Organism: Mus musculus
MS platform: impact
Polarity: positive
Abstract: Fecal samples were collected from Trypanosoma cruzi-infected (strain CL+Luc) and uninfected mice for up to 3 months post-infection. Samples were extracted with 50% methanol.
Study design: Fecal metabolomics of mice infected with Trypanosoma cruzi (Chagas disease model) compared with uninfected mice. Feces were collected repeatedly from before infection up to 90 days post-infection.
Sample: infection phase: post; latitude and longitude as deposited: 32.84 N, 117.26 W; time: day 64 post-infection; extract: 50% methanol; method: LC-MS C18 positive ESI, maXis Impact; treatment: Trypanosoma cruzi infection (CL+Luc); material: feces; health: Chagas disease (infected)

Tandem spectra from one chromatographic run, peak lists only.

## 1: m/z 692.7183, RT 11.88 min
m/e | RelativeIntensity
----- | -----
99.087 | 516
115.082 | 359
177.119 | 387
409.271 | 627
410.266 | 362
417.268 | 408
431.285 | 380
438.292 | 383
446.288 | 353
447.303 | 366
467.315 | 558
467.815 | 341
482.313 | 418
483.306 | 350
496.340 | 433
497.327 | 484
504.334 | 481
511.339 | 384
518.339 | 370
525.355 | 355
526.354 | 359
533.352 | 394
540.359 | 359
547.364 | 374
554.370 | 411
569.382 | 394
583.393 | 395
584.395 | 399
612.415 | 402
621.412 | 377
679.458 | 367
689.451 | 521
692.717 | 9999

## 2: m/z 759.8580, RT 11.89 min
m/e | RelativeIntensity
----- | -----
117.098 | 364
175.138 | 235
375.238 | 214
380.248 | 302
389.254 | 225
402.261 | 260
409.270 | 350
431.284 | 469
431.785 | 231
433.280 | 332
438.292 | 493
438.793 | 263
447.296 | 343
460.305 | 535
460.806 | 262
467.310 | 420
467.815 | 218
489.324 | 417
489.828 | 245
491.323 | 198
496.332 | 417
496.835 | 224
505.337 | 243
518.345 | 373
525.352 | 300
547.367 | 289
549.362 | 238
554.373 | 195
563.376 | 264
607.404 | 229
621.418 | 247
665.449 | 235
679.463 | 305
723.487 | 335
737.503 | 349
759.857 | 9999

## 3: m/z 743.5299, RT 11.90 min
m/e | RelativeIntensity
----- | -----
117.098 | 2164
175.139 | 1738
186.129 | 1114
233.181 | 1190
351.229 | 1300
380.249 | 1731
389.254 | 2286
409.270 | 2384
409.772 | 1129
438.291 | 3242
438.794 | 1749
447.294 | 2837
467.310 | 3364
467.813 | 1572
496.331 | 3408
496.835 | 1629
505.337 | 2610
525.353 | 2145
525.857 | 1474
554.373 | 2037
563.379 | 2159
583.394 | 1482
621.421 | 2179
679.464 | 2614
725.499 | 3786
725.835 | 4658
726.168 | 2605
737.503 | 3149
738.509 | 1522
740.176 | 6005
740.245 | 1382
740.510 | 9999
740.747 | 1136
740.844 | 6562
741.177 | 2610
741.512 | 1753

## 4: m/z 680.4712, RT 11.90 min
m/e | RelativeIntensity
----- | -----
89.067 | 2098
115.082 | 1750
117.098 | 1776
175.139 | 2296
380.249 | 1954
424.272 | 1684
432.274 | 1546
446.292 | 1730
453.298 | 1684
454.289 | 1684
461.297 | 2276
467.309 | 2145
496.335 | 1514
504.328 | 1941
511.338 | 1783
519.337 | 1704
533.350 | 2624
562.366 | 1553
562.865 | 1448
612.415 | 1448
621.413 | 1434
677.408 | 9999
677.950 | 4794
678.207 | 6362
678.440 | 5000
678.700 | 2145
678.961 | 2250
680.466 | 4494

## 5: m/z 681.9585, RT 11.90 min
m/e | RelativeIntensity
----- | -----
117.099 | 406
157.130 | 445
388.247 | 461
396.242 | 423
403.248 | 513
424.275 | 517
431.283 | 472
439.287 | 420
446.288 | 441
467.316 | 472
468.301 | 451
475.309 | 614
490.320 | 362
496.329 | 387
497.324 | 506
505.334 | 353
519.339 | 493
525.357 | 608
540.358 | 419
548.357 | 370
555.368 | 413
562.363 | 378
569.384 | 377
577.374 | 378
584.387 | 520
621.421 | 374
635.425 | 436
678.446 | 654
678.710 | 371
678.959 | 401
679.458 | 653
681.959 | 9999

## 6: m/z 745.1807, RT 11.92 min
m/e | RelativeIntensity
----- | -----
99.087 | 202
117.098 | 357
157.110 | 215
157.127 | 194
175.139 | 321
186.129 | 305
313.202 | 194
351.228 | 234
371.243 | 230
380.250 | 558
389.254 | 466
409.270 | 746
409.772 | 310
438.290 | 821
438.792 | 420
447.295 | 533
467.311 | 753
467.812 | 435
496.332 | 688
496.834 | 377
505.336 | 465
525.354 | 652
525.854 | 366
554.374 | 430
554.876 | 302
563.377 | 471
583.395 | 296
621.418 | 413
679.461 | 558
680.462 | 199
725.500 | 735
725.831 | 601
726.169 | 399
737.501 | 677
738.506 | 215
745.181 | 9999

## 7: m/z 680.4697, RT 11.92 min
m/e | RelativeIntensity
----- | -----
117.097 | 3625
175.139 | 2473
388.246 | 2373
389.249 | 2125
395.252 | 1770
402.263 | 2427
409.267 | 2071
417.264 | 1854
438.290 | 2588
439.286 | 2071
446.287 | 2218
447.293 | 3115
460.298 | 1932
461.289 | 2109
467.315 | 2489
475.309 | 2489
482.817 | 1886
496.336 | 2705
504.328 | 2396
505.334 | 1863
511.330 | 2009
526.346 | 1877
548.356 | 2373
583.394 | 2527
591.395 | 1940
620.409 | 1847
621.406 | 2148
677.413 | 9999
677.955 | 3747
678.206 | 6196
678.416 | 3632
678.450 | 5678
680.466 | 3933

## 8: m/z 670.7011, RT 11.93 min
m/e | RelativeIntensity
----- | -----
99.088 | 290
108.092 | 292
226.955 | 306
388.249 | 375
395.258 | 285
405.247 | 316
410.256 | 301
417.263 | 312
424.272 | 306
439.282 | 336
446.281 | 301
453.295 | 305
467.310 | 291
482.317 | 379
490.319 | 326
504.329 | 376
504.833 | 330
511.335 | 460
526.347 | 357
533.351 | 281
540.359 | 382
584.386 | 363
591.392 | 388
606.902 | 314
649.435 | 305
656.186 | 374
667.196 | 1107
667.450 | 1383
667.697 | 898
667.957 | 309
670.703 | 9999

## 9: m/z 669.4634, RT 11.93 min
m/e | RelativeIntensity
----- | -----
117.097 | 2279
175.138 | 2020
226.958 | 3237
388.248 | 1643
389.247 | 1346
395.259 | 1266
403.247 | 1328
417.266 | 1889
439.282 | 1365
446.286 | 1223
467.311 | 1235
475.811 | 1544
482.312 | 1532
490.315 | 1562
497.318 | 1494
526.350 | 1377
540.357 | 1304
569.376 | 1316
584.383 | 1692
598.398 | 1568
620.415 | 1334
665.961 | 3977
666.207 | 7153
666.457 | 8158
666.706 | 4755
666.779 | 1278
666.950 | 8422
667.199 | 9999
667.448 | 9936
667.701 | 4416
667.952 | 2846

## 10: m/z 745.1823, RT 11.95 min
m/e | RelativeIntensity
----- | -----
117.097 | 367
157.110 | 222
175.139 | 317
186.130 | 237
233.180 | 208
313.203 | 211
351.229 | 260
371.243 | 223
380.250 | 475
389.255 | 559
409.271 | 671
409.773 | 335
438.291 | 865
438.793 | 408
447.296 | 552
467.313 | 821
467.814 | 427
496.334 | 796
496.835 | 443
505.337 | 493
525.354 | 592
525.855 | 318
554.375 | 402
554.879 | 224
563.378 | 389
583.395 | 350
612.419 | 213
621.420 | 496
679.463 | 630
680.467 | 221
725.498 | 314
725.834 | 354
726.170 | 207
737.504 | 591
738.506 | 246
745.183 | 9999

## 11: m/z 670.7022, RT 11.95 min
m/e | RelativeIntensity
----- | -----
87.051 | 289
117.098 | 276
133.092 | 346
226.956 | 294
233.178 | 286
366.236 | 338
395.254 | 301
417.266 | 363
419.266 | 270
424.275 | 392
438.298 | 267
447.291 | 277
453.291 | 403
460.300 | 318
467.315 | 285
482.317 | 263
496.328 | 274
497.324 | 284
504.337 | 349
504.825 | 283
511.339 | 370
519.327 | 381
525.353 | 305
526.342 | 314
540.363 | 272
540.859 | 262
548.354 | 265
555.366 | 390
562.373 | 323
591.382 | 274
613.407 | 339
620.415 | 301
667.196 | 733
667.453 | 1081
667.703 | 528
670.702 | 9999

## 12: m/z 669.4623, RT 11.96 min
m/e | RelativeIntensity
----- | -----
117.099 | 2844
157.123 | 1680
158.969 | 2220
175.139 | 2063
226.955 | 2571
395.251 | 2097
402.260 | 1631
409.270 | 1672
410.263 | 2597
417.270 | 2076
439.286 | 2207
453.295 | 1913
468.303 | 1617
482.315 | 1898
489.328 | 1803
497.320 | 1693
504.332 | 1795
511.335 | 1987
519.335 | 1816
525.354 | 1761
533.348 | 1981
562.370 | 1590
577.375 | 1597
635.420 | 1699
656.447 | 1617
664.943 | 1570
665.962 | 3825
666.212 | 9999
666.459 | 7846
666.715 | 6093
666.952 | 8363
667.201 | 8573
667.449 | 9184
667.706 | 3549
667.953 | 2275

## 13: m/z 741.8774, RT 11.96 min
m/e | RelativeIntensity
----- | -----
117.098 | 4594
157.110 | 2392
157.129 | 2418
175.139 | 3960
186.130 | 3432
233.181 | 2734
313.203 | 2220
351.229 | 2612
380.249 | 5693
389.255 | 5512
409.271 | 8510
409.772 | 3083
438.291 | 9276
438.792 | 4448
447.296 | 6332
467.313 | 9999
467.814 | 4882
496.333 | 8022
496.835 | 4326
505.336 | 5502
525.353 | 7695
525.855 | 4218
554.373 | 4853
554.876 | 2768
563.378 | 4941
583.396 | 2871
583.898 | 2422
612.416 | 2413
621.422 | 5371
679.462 | 6542
680.465 | 2352
737.504 | 7411
738.506 | 2995
739.993 | 2267
740.176 | 3696
740.244 | 3305

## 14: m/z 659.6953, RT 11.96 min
m/e | RelativeIntensity
----- | -----
157.127 | 365
175.139 | 373
366.237 | 415
395.256 | 534
405.248 | 326
410.260 | 375
417.267 | 617
431.285 | 340
438.292 | 334
446.286 | 423
475.311 | 850
482.317 | 431
504.334 | 522
504.828 | 413
518.344 | 363
525.355 | 578
526.348 | 384
533.857 | 375
540.372 | 340
547.368 | 373
554.374 | 344
562.371 | 567
569.376 | 662
579.372 | 392
620.412 | 408
644.937 | 466
645.185 | 685
645.434 | 411
655.940 | 518
656.193 | 3471
656.441 | 3449
656.688 | 1957
656.944 | 689
657.198 | 759
657.451 | 375
659.698 | 9999

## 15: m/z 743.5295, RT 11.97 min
m/e | RelativeIntensity
----- | -----
117.097 | 4909
157.128 | 2456
175.138 | 3874
186.130 | 2907
233.178 | 2353
313.203 | 2229
331.212 | 2197
351.228 | 2397
380.249 | 5380
389.253 | 5873
409.271 | 7504
409.772 | 2658
438.291 | 7812
438.793 | 3921
447.295 | 7153
467.311 | 9999
467.813 | 4560
496.332 | 7914
496.834 | 4624
505.336 | 6415
525.352 | 7065
525.855 | 3271
554.375 | 5375
554.876 | 2964
563.376 | 5537
583.396 | 3767
612.416 | 2571
621.419 | 6386
679.461 | 7572
680.463 | 2394
737.503 | 7519
738.506 | 2759
740.178 | 2494
740.245 | 2252
740.504 | 5497
740.845 | 2254

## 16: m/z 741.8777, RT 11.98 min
m/e | RelativeIntensity
----- | -----
117.098 | 4433
157.110 | 2394
175.139 | 3991
186.130 | 3127
233.180 | 2849
313.203 | 2710
351.230 | 2505
371.245 | 2778
380.249 | 5771
389.254 | 5605
409.270 | 7895
409.773 | 3249
438.291 | 9999
438.793 | 4321
447.296 | 7040
467.312 | 9408
467.814 | 4079
496.332 | 9003
496.834 | 4897
505.337 | 5512
525.352 | 7231
525.855 | 3679
554.373 | 4655
554.877 | 3388
563.376 | 4895
583.394 | 3606
583.896 | 2422
612.417 | 2641
621.420 | 5551
679.461 | 7031
680.464 | 2639
737.503 | 7768
738.505 | 3396
739.998 | 2571
740.171 | 2668
740.246 | 3833

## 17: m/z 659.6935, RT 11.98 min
m/e | RelativeIntensity
----- | -----
117.096 | 347
233.178 | 319
381.240 | 330
388.249 | 369
409.262 | 328
417.265 | 338
419.265 | 424
424.275 | 381
431.285 | 342
438.792 | 357
447.303 | 359
453.297 | 564
467.308 | 345
468.308 | 316
475.309 | 523
475.808 | 405
482.316 | 359
497.330 | 475
504.327 | 415
533.348 | 335
540.355 | 414
562.372 | 434
569.378 | 434
579.378 | 292
620.408 | 367
637.417 | 289
645.185 | 468
645.439 | 409
656.193 | 2854
656.444 | 2527
656.694 | 1261
656.942 | 945
659.696 | 9999

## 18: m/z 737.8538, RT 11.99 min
m/e | RelativeIntensity
----- | -----
87.051 | 2510
99.088 | 2837
115.081 | 2741
117.097 | 8236
157.109 | 2507
157.128 | 4087
175.138 | 7426
186.130 | 4960
215.152 | 2264
233.179 | 5200
313.202 | 3742
331.213 | 2137
342.226 | 2098
351.227 | 2749
371.244 | 2425
380.251 | 7001
389.254 | 7626
409.271 | 9389
438.292 | 9999
438.793 | 4372
447.296 | 9765
467.311 | 9174
467.812 | 4223
496.332 | 7997
496.833 | 3623
505.335 | 8500
525.355 | 6894
525.854 | 3010
554.372 | 4253
563.378 | 6874
583.395 | 4338
612.414 | 3239
621.420 | 8822
679.460 | 9433
680.466 | 2219
735.458 | 2739

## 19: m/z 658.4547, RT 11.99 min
m/e | RelativeIntensity
----- | -----
226.957 | 1031
233.179 | 1016
417.266 | 2068
424.272 | 1180
431.283 | 1031
438.291 | 899
453.299 | 1251
460.298 | 1052
468.303 | 1527
475.310 | 1139
496.335 | 975
497.324 | 1272
504.326 | 1037
504.833 | 1154
505.334 | 925
526.338 | 1113
540.360 | 945
547.362 | 934
555.364 | 1042
569.380 | 1384
591.394 | 1517
655.940 | 8188
656.192 | 9999
656.443 | 6645
656.697 | 4243
656.943 | 1731

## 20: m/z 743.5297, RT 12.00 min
m/e | RelativeIntensity
----- | -----
99.087 | 2455
117.098 | 5742
157.110 | 2270
157.128 | 2571
175.139 | 4641
186.130 | 3051
233.180 | 3308
313.202 | 2744
351.229 | 2780
380.249 | 5717
389.254 | 5976
409.271 | 8837
409.771 | 3559
438.291 | 9999
438.794 | 4668
447.296 | 8661
467.311 | 9291
467.813 | 5019
496.333 | 8988
496.834 | 4809
505.337 | 8085
525.352 | 7895
525.855 | 3923
554.375 | 6410
554.876 | 3386
563.378 | 6122
583.395 | 4155
583.900 | 2832
612.419 | 2778
621.420 | 6630
679.460 | 8178
680.465 | 3203
737.503 | 8466
738.506 | 3527
740.247 | 3047
740.502 | 4279

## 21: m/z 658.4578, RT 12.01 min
m/e | RelativeIntensity
----- | -----
99.087 | 1550
117.097 | 1467
133.091 | 1627
175.140 | 1710
226.958 | 1672
361.225 | 1283
388.250 | 1672
395.256 | 1391
409.271 | 1767
419.269 | 1615
424.274 | 1698
438.288 | 2214
453.297 | 2145
453.800 | 1391
475.310 | 1921
482.318 | 1391
497.331 | 1665
504.330 | 1991
505.337 | 1506
525.346 | 1608
526.843 | 2137
533.352 | 1698
540.362 | 1283
555.365 | 1384
562.378 | 1500
591.396 | 1334
593.392 | 1340
612.411 | 1398
655.693 | 1321
655.941 | 7104
656.190 | 9999
656.443 | 9335
656.694 | 4455
656.942 | 1716

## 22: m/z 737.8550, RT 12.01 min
m/e | RelativeIntensity
----- | -----
99.087 | 3164
115.082 | 3054
117.098 | 7978
157.110 | 2851
157.128 | 3845
175.139 | 7944
186.130 | 4052
233.180 | 3899
313.203 | 2475
331.213 | 2026
351.230 | 2678
371.242 | 3027
380.251 | 6030
389.253 | 6406
409.270 | 7177
409.773 | 2452
438.291 | 8305
438.791 | 3501
447.297 | 9999
467.312 | 9462
467.811 | 3418
496.333 | 9013
496.834 | 3217
505.335 | 8144
506.338 | 2427
525.355 | 6825
525.857 | 2551
554.375 | 4572
554.877 | 2282
563.378 | 7192
564.379 | 2285
583.395 | 2993
621.419 | 8124
679.464 | 7934
680.464 | 2162
735.454 | 2033

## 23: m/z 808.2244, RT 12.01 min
m/e | RelativeIntensity
----- | -----
117.098 | 465
157.129 | 498
175.139 | 637
233.180 | 443
388.251 | 362
405.251 | 359
409.272 | 425
417.267 | 501
438.293 | 565
446.290 | 582
446.787 | 365
447.296 | 482
467.312 | 532
475.311 | 582
475.814 | 351
496.329 | 520
504.331 | 505
504.834 | 333
505.334 | 348
525.355 | 457
533.350 | 363
554.377 | 326
562.371 | 447
562.877 | 311
591.393 | 353
620.414 | 338
621.423 | 550
679.461 | 435
737.512 | 474
745.179 | 379
753.499 | 446
759.524 | 1080
759.862 | 1037
760.191 | 520
795.543 | 334
808.220 | 9999

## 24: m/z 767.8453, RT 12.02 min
m/e | RelativeIntensity
----- | -----
744.848 | 8695
745.183 | 9999
745.516 | 6723
745.850 | 3584
746.188 | 1593
746.512 | 453
764.190 | 579
764.520 | 722
764.860 | 491
765.195 | 458

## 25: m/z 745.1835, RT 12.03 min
m/e | RelativeIntensity
----- | -----
99.088 | 191
117.098 | 384
157.111 | 178
175.139 | 280
186.130 | 260
233.181 | 183
313.204 | 226
351.229 | 202
371.244 | 184
380.250 | 446
380.752 | 222
389.255 | 430
409.272 | 632
409.772 | 299
438.292 | 707
438.793 | 417
447.296 | 597
467.312 | 810
467.815 | 387
496.334 | 687
496.836 | 372
505.338 | 467
525.355 | 566
525.857 | 319
554.375 | 389
554.877 | 252
563.379 | 392
583.395 | 311
583.899 | 190
612.416 | 216
621.421 | 427
679.463 | 523
680.468 | 216
737.506 | 652
738.509 | 276
745.183 | 9999

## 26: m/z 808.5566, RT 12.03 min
m/e | RelativeIntensity
----- | -----
99.088 | 354
117.097 | 473
157.126 | 301
175.138 | 279
186.131 | 310
405.247 | 226
409.273 | 301
409.772 | 259
417.270 | 343
417.768 | 222
424.277 | 213
438.293 | 461
446.291 | 358
447.294 | 293
467.311 | 266
475.311 | 432
496.336 | 352
504.338 | 323
505.338 | 243
525.359 | 249
533.354 | 345
533.857 | 250
554.375 | 263
562.375 | 266
563.376 | 291
620.421 | 264
621.420 | 303
695.460 | 232
737.505 | 270
744.850 | 447
745.185 | 313
759.524 | 457
759.859 | 570
760.192 | 400
795.544 | 337
808.558 | 9999

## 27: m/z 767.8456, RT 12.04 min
m/e | RelativeIntensity
----- | -----
226.958 | 400
744.850 | 8612
745.183 | 9999
745.518 | 6679
745.854 | 3596
746.185 | 1505
746.522 | 471
764.188 | 783
764.526 | 789
764.858 | 571

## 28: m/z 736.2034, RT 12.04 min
m/e | RelativeIntensity
----- | -----
99.088 | 4030
115.083 | 3261
117.097 | 6376
157.111 | 2661
157.129 | 4045
175.139 | 7826
186.131 | 3864
226.956 | 2369
233.179 | 3796
313.202 | 2627
351.229 | 2378
371.244 | 2868
380.251 | 6005
389.254 | 6391
409.271 | 7187
409.773 | 2697
438.293 | 9999
438.794 | 4238
447.295 | 8495
467.314 | 9535
467.814 | 4472
496.334 | 7294
496.835 | 4689
505.338 | 6445
525.353 | 5566
525.857 | 3613
526.354 | 2113
554.377 | 5610
554.878 | 2771
563.379 | 7211
583.399 | 3908
612.417 | 2121
621.422 | 5200
679.463 | 5649
718.239 | 2729
732.748 | 1937

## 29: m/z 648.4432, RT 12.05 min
m/e | RelativeIntensity
----- | -----
117.099 | 400
371.242 | 384
373.239 | 413
388.252 | 551
389.255 | 433
409.270 | 376
417.761 | 394
431.290 | 389
438.295 | 564
446.285 | 431
447.295 | 371
453.293 | 585
460.309 | 502
461.299 | 410
467.309 | 460
482.322 | 433
496.328 | 439
511.333 | 629
518.345 | 577
521.336 | 376
540.363 | 588
548.360 | 502
605.421 | 392
634.185 | 449
634.435 | 460
644.934 | 1883
645.190 | 4151
645.437 | 5207
645.693 | 2056
645.942 | 1125
646.190 | 830
646.432 | 1233
646.932 | 799
648.441 | 9999

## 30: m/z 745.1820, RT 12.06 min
m/e | RelativeIntensity
----- | -----
99.088 | 170
117.098 | 376
157.111 | 187
175.139 | 282
186.131 | 256
233.180 | 178
313.204 | 196
351.229 | 192
371.244 | 159
380.250 | 442
389.254 | 448
409.272 | 609
409.772 | 283
438.292 | 726
438.793 | 376
447.296 | 532
467.312 | 749
467.815 | 361
496.333 | 699
496.835 | 367
505.337 | 485
525.354 | 555
525.856 | 334
554.375 | 483
554.876 | 274
563.379 | 429
583.395 | 310
583.898 | 192
612.416 | 215
612.919 | 170
621.421 | 444
679.463 | 589
680.466 | 214
737.504 | 608
738.508 | 253
745.183 | 9999

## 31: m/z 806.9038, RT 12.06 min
m/e | RelativeIntensity
----- | -----
87.053 | 3059
99.088 | 6791
117.098 | 9999
157.128 | 5439
165.106 | 3298
175.138 | 8627
233.179 | 4077
380.251 | 3891
388.250 | 3513
389.254 | 5683
405.248 | 3559
409.272 | 4467
417.263 | 4050
438.292 | 5883
446.287 | 7255
467.311 | 4995
467.816 | 3476
475.312 | 5551
496.332 | 6957
504.333 | 7245
505.341 | 4179
525.353 | 4216
533.348 | 4421
563.379 | 5151
579.376 | 3059
620.416 | 3086
621.420 | 4560
637.419 | 3291
679.461 | 3725
737.505 | 6655
745.190 | 3344
753.494 | 4458
759.527 | 3430
759.858 | 4736
760.195 | 5126
795.547 | 4401

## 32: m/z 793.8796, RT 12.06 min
m/e | RelativeIntensity
----- | -----
117.098 | 384
157.128 | 320
175.137 | 378
186.130 | 298
233.179 | 302
380.251 | 329
395.255 | 516
419.265 | 302
424.277 | 524
438.292 | 637
438.794 | 388
447.294 | 340
453.298 | 419
467.309 | 554
482.318 | 529
482.822 | 272
496.332 | 533
511.341 | 573
511.844 | 345
525.352 | 523
540.361 | 459
554.378 | 302
563.380 | 338
569.379 | 362
569.884 | 277
598.398 | 295
621.418 | 308
679.465 | 314
737.505 | 340
744.850 | 1583
745.184 | 1833
745.519 | 1222
745.847 | 473
767.517 | 358
774.535 | 286
793.881 | 9999

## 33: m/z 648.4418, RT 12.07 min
m/e | RelativeIntensity
----- | -----
175.140 | 379
431.788 | 425
433.281 | 396
439.292 | 401
446.293 | 598
447.300 | 344
453.298 | 457
460.304 | 411
467.314 | 379
475.311 | 679
489.324 | 369
511.339 | 706
525.350 | 539
562.374 | 576
576.392 | 497
576.895 | 354
591.395 | 381
613.405 | 344
623.389 | 396
634.429 | 512
641.941 | 428
644.934 | 1072
645.184 | 2444
645.438 | 2720
645.684 | 1776
645.938 | 691
646.192 | 411
646.428 | 696
646.935 | 930
648.437 | 9999

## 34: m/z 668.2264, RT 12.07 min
m/e | RelativeIntensity
----- | -----
117.098 | 3464
158.970 | 2737
175.138 | 2668
226.956 | 5556
233.180 | 2367
349.185 | 2505
380.248 | 4057
389.259 | 2932
409.271 | 3379
431.279 | 3481
438.292 | 4365
447.285 | 4399
453.301 | 2898
467.316 | 5112
496.332 | 5908
505.335 | 3139
511.337 | 2350
518.342 | 2597
525.354 | 3628
525.854 | 2649
554.376 | 3491
554.878 | 2444
563.373 | 3061
583.393 | 4167
592.387 | 2505
621.404 | 2737
639.398 | 2452
648.441 | 3549
648.939 | 2444
665.956 | 7201
666.210 | 9999
666.456 | 8027
666.714 | 6464

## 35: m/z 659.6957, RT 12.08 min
m/e | RelativeIntensity
----- | -----
117.097 | 497
133.093 | 291
175.138 | 345
373.241 | 273
409.271 | 319
410.262 | 269
417.271 | 317
419.267 | 233
424.279 | 271
431.286 | 420
432.275 | 239
438.292 | 359
447.297 | 271
467.310 | 280
468.306 | 263
475.310 | 241
482.319 | 378
483.305 | 249
496.331 | 366
504.332 | 260
505.337 | 253
511.339 | 320
518.347 | 259
525.350 | 267
525.857 | 234
540.363 | 287
541.361 | 278
554.380 | 267
555.371 | 330
583.393 | 232
598.904 | 269
612.417 | 268
621.418 | 240
656.442 | 243
656.692 | 258
659.697 | 9999

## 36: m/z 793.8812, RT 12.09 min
m/e | RelativeIntensity
----- | -----
117.098 | 498
157.130 | 284
175.139 | 357
233.181 | 287
366.233 | 275
380.253 | 278
389.256 | 276
395.253 | 348
409.271 | 328
419.267 | 311
424.277 | 548
438.292 | 496
438.793 | 293
447.297 | 418
453.298 | 668
467.311 | 625
467.815 | 335
482.318 | 525
496.335 | 466
496.837 | 290
505.338 | 311
511.340 | 507
525.352 | 285
540.359 | 381
563.375 | 290
569.382 | 302
598.394 | 267
621.418 | 316
679.463 | 387
737.502 | 342
744.850 | 1368
745.182 | 1467
745.516 | 909
745.852 | 456
767.518 | 328
793.882 | 9999

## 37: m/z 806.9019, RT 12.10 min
m/e | RelativeIntensity
----- | -----
99.088 | 7367
115.082 | 6493
117.097 | 8905
157.129 | 5815
175.139 | 8373
186.130 | 8617
233.181 | 6757
347.208 | 5414
380.251 | 4721
388.247 | 6821
409.271 | 6044
417.271 | 5766
438.291 | 6357
446.293 | 9999
446.793 | 4902
447.297 | 7768
467.311 | 7524
475.306 | 7851
496.333 | 5751
504.331 | 9770
505.334 | 5390
525.355 | 5278
533.353 | 8046
533.855 | 5800
554.380 | 5195
562.372 | 8593
563.379 | 7719
591.389 | 7548
620.410 | 5390
621.414 | 6176
637.412 | 5717
679.463 | 8007
737.511 | 6528
745.184 | 5375
759.857 | 7450
795.545 | 6054

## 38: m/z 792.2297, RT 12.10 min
m/e | RelativeIntensity
----- | -----
99.088 | 3537
117.098 | 4697
157.128 | 3557
175.138 | 4062
233.180 | 3405
389.254 | 3337
395.255 | 2580
409.271 | 4121
419.263 | 3440
424.278 | 3503
438.292 | 4204
447.297 | 4370
453.295 | 4541
467.314 | 4165
467.815 | 2668
477.306 | 2956
482.319 | 4638
496.333 | 3318
511.340 | 4282
525.353 | 3498
525.856 | 2942
535.349 | 2834
540.360 | 4775
554.374 | 2556
563.379 | 2566
569.385 | 3601
621.421 | 2590
679.462 | 2942
737.506 | 3391
744.848 | 8227
745.183 | 9999
745.516 | 5703
745.853 | 3357
767.515 | 3269
789.210 | 3044
789.548 | 2859

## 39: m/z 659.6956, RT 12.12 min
m/e | RelativeIntensity
----- | -----
99.087 | 271
117.098 | 567
175.139 | 329
177.118 | 269
373.242 | 384
388.249 | 228
389.257 | 213
402.261 | 237
409.275 | 323
410.263 | 213
417.267 | 351
425.265 | 259
431.285 | 349
438.290 | 405
439.281 | 319
447.291 | 227
460.309 | 321
467.313 | 507
482.321 | 220
489.325 | 397
496.333 | 313
511.338 | 249
518.350 | 218
525.354 | 402
525.861 | 217
526.353 | 275
533.351 | 240
537.325 | 269
547.362 | 282
548.358 | 221
554.372 | 261
576.390 | 214
583.394 | 296
584.395 | 210
656.444 | 417
659.697 | 9999

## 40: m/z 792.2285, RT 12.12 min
m/e | RelativeIntensity
----- | -----
99.088 | 4548
117.097 | 9540
175.138 | 6362
186.131 | 4353
233.180 | 4880
366.236 | 3549
380.250 | 3586
389.254 | 3874
395.252 | 4965
409.274 | 5654
419.266 | 4636
424.279 | 5195
438.290 | 4174
447.294 | 4365
453.297 | 5595
467.314 | 5258
482.318 | 6825
496.334 | 6088
496.837 | 3610
505.339 | 5029
511.340 | 6430
525.357 | 4348
540.356 | 5146
563.378 | 4309
569.377 | 4912
598.399 | 3598
621.421 | 3562
679.458 | 6205
709.470 | 5034
737.502 | 5512
744.846 | 9272
745.179 | 9999
745.516 | 5947
767.515 | 4738
788.879 | 3257
789.208 | 3764
